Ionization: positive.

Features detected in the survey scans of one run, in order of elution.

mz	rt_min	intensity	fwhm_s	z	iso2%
532.375	15.04	5.5e1	8	-	-
520.376	15.04	5.3e1	6	-	-
418.201	15.04	4.6e1	9	-	-
905.493	15.05	1.2e2	13	-	-
640.284	15.05	1.1e2	13	-	-
887.404	15.05	1.0e2	7	1	-
542.388	15.05	9.0e1	7	-	-
682.266	15.05	8.0e1	9	-	-
692.271	15.05	8.0e1	9	-	-
409.700	15.05	7.9e1	9	-	-
893.489	15.05	7.8e1	13	-	-
711.288	15.05	6.6e1	10	-	-
607.281	15.05	6.3e1	6	-	-
827.548	15.05	5.8e1	6	-	-
722.286	15.05	5.7e1	4	-	-
696.299	15.05	5.6e1	7	-	-
754.492	15.05	5.4e1	7	-	-
1580.952	15.05	5.3e1	6	-	-
569.424	15.05	5.2e1	4	-	-
575.286	15.05	4.5e1	5	-	-
1283.711	15.05	3.9e1	3	-	-
885.437	15.06	1.5e2	6	-	-
705.278	15.06	1.3e2	9	-	-
683.268	15.06	1.1e2	9	-	-
624.899	15.06	9.5e1	6	-	-
626.460	15.06	7.6e1	5	-	-
461.323	15.06	6.2e1	6	-	-
751.407	15.06	5.0e1	7	-	-
1575.973	15.06	4.5e1	5	-	-
921.474	15.06	4.2e1	4	-	-
488.347	15.06	3.9e1	5	-	-
775.441	15.07	1.3e2	7	-	-
673.284	15.07	1.3e2	16	-	-
623.714	15.07	1.2e2	4	-	-
660.255	15.07	9.1e1	11	-	-
799.942	15.07	7.7e1	6	-	-
884.472	15.07	6.5e1	3	-	-
677.404	15.07	4.7e1	6	-	-
331.283	15.07	4.5e1	5	-	-
790.453	15.08	1.4e2	3	2	-
519.368	15.08	1.4e2	7	-	-
543.374	15.08	9.1e1	8	-	-
667.259	15.08	9.0e1	11	-	-
665.269	15.08	8.9e1	10	-	-
866.562	15.08	7.6e1	5	-	-
729.343	15.08	7.5e1	3	-	-
697.278	15.08	5.7e1	3	-	-
619.600	15.08	5.3e1	3	-	-
413.216	15.08	4.5e1	3	-	-
749.278	15.08	4.3e1	4	-	-
627.287	15.09	1.1e2	11	-	-
709.283	15.09	8.6e1	4	-	-
1383.769	15.09	7.5e1	6	1	-
693.444	15.09	6.2e1	16	-	-
629.487	15.09	5.7e1	7	-	-
504.747	15.09	5.0e1	3	-	-
545.372	15.09	4.5e1	6	-	-
1180.183	15.09	4.4e1	4	-	-
614.484	15.09	4.0e1	3	-	-
900.521	15.09	3.9e1	4	-	-
770.482	15.09	1.4e2	7	-	-
849.508	15.09	7.3e1	6	-	-
885.987	15.09	5.9e1	12	-	-
676.275	15.09	4.8e1	6	-	-
863.553	15.10	1.6e2	6	1	-
724.449	15.10	1.0e2	10	-	-
716.409	15.10	9.4e1	6	1	-
738.490	15.10	8.4e1	13	-	-
791.448	15.11	1.6e2	6	2	-
886.480	15.11	1.3e2	4	-	-
730.447	15.11	1.1e2	4	-	-
984.589	15.11	9.8e1	11	1	-
737.498	15.11	8.4e1	7	-	-
878.533	15.11	7.8e1	11	-	-
674.441	15.11	7.5e1	2	-	-
593.447	15.11	3.9e1	8	-	-
617.413	15.12	1.0e2	5	-	-
626.466	15.12	9.6e1	4	-	-
731.403	15.12	8.2e1	8	-	-
886.990	15.12	6.5e1	4	-	-
497.241	15.12	5.9e1	7	-	-
895.482	15.12	5.5e1	14	-	-
144.980	15.12	4.0e1	5	-	-
777.463	15.13	1.1e2	4	-	-
978.563	15.13	7.5e1	6	-	-
643.452	15.13	7.5e1	8	-	-
935.564	15.13	7.0e1	7	-	-
636.418	15.13	6.9e1	7	-	-
870.410	15.13	6.5e1	8	-	-
868.557	15.13	5.5e1	6	-	-
672.409	15.13	5.4e1	3	-	-
760.444	15.14	1.6e2	5	-	-
691.442	15.14	1.6e2	7	1	-
756.513	15.14	1.4e2	5	-	-
625.441	15.14	1.4e2	6	-	-
565.422	15.14	1.2e2	8	1	-
595.465	15.14	1.1e2	10	-	-
713.364	15.14	1.0e2	5	-	-
971.600	15.14	9.6e1	11	-	-
871.401	15.14	8.8e1	6	-	-
